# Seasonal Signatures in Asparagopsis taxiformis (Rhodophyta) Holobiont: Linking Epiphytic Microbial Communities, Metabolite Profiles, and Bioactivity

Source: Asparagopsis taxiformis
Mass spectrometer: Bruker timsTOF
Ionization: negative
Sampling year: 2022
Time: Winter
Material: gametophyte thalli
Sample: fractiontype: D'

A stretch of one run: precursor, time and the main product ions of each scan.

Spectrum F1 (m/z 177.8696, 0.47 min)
(104.975 : 45)
(160.843 : 100)

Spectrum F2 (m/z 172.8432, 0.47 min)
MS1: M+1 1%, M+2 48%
(101.096 : 9)
(128.893 : 97)
(172.843 : 100)

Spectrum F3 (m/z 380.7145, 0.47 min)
(126.905 : 100)
(182.825 : 6)
(380.714 : 49)

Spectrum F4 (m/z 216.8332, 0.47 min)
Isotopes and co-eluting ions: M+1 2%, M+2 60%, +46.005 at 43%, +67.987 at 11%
(172.843 : 100)
(174.841 : 8)

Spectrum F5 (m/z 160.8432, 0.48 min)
(160.965 : 100)

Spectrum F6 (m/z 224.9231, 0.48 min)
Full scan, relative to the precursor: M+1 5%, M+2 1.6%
(100.982 : 5)
(112.985 : 34)
(126.905 : 100)
(150.925 : 5)
(206.913 : 12)
(224.924 : 5)

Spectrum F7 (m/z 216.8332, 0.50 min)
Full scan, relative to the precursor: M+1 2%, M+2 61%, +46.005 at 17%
(172.843 : 100)
(174.841 : 8)

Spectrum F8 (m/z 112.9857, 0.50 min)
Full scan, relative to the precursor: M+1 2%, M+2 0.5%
(112.971 : 100)

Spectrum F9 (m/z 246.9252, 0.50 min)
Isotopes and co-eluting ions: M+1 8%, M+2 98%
(174.841 : 100)

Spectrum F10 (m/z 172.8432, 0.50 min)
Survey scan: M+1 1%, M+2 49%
(128.893 : 21)
(129.045 : 2)
(129.056 : 2)
(172.843 : 100)

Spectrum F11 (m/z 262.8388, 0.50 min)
(126.905 : 100)
(172.843 : 4)
(218.831 : 70)
(220.829 : 63)

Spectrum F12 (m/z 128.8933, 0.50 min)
(126.905 : 100)
